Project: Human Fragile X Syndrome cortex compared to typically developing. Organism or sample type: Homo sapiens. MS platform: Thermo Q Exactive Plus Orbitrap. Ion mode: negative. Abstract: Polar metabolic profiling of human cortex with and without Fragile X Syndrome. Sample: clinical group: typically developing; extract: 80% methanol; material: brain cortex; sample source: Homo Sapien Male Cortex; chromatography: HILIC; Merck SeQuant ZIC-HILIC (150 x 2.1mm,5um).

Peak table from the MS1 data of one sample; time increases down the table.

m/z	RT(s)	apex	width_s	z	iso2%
232.902	593	3.5e4	39	-	-
135.017	594	2.1e5	20	-	-
409.146	594	1.0e5	25	1	-
210.007	594	6.1e4	17	-	-
237.980	594	5.4e4	15	-	-
552.804	594	3.9e4	13	1	-
149.060	594	3.6e4	6	-	-
290.982	594	3.2e4	7	-	-
312.978	594	3.8e4	16	-	-
556.787	594	2.8e4	19	-	-
168.990	596	1.9e5	23	-	-
423.162	596	1.1e5	26	-	-
72.992	596	7.6e4	22	-	-
194.955	596	7.4e4	10	-	-
189.003	596	4.7e4	19	-	-
243.042	596	3.2e4	15	-	-
410.956	596	3.2e4	19	-	-
519.053	596	3.1e4	13	-	-
275.022	596	1.4e5	13	1	-
549.061	596	3.8e4	19	-	-
114.055	597	2.9e5	113	-	-
106.040	597	2.9e5	7	-	-
71.012	597	1.8e5	6	-	-
133.017	597	1.3e5	14	-	-
162.957	597	6.4e4	129	-	-
148.043	597	5.6e4	7	-	-
274.025	597	5.4e4	12	-	-
110.999	597	4.2e4	19	-	-
109.076	597	4.2e4	10	-	-
124.039	597	3.8e4	13	-	-
103.058	597	3.7e4	7	-	-
454.839	597	3.5e4	16	-	-
259.012	597	3.4e4	35	-	-
517.946	597	3.3e4	11	-	-
113.060	597	3.1e4	7	-	-
189.131	597	3.1e4	10	-	-
394.846	597	1.1e5	9	-	-
129.091	598	1.8e5	68	-	-
170.996	598	1.7e5	109	-	-
402.995	598	1.0e5	13	1	-
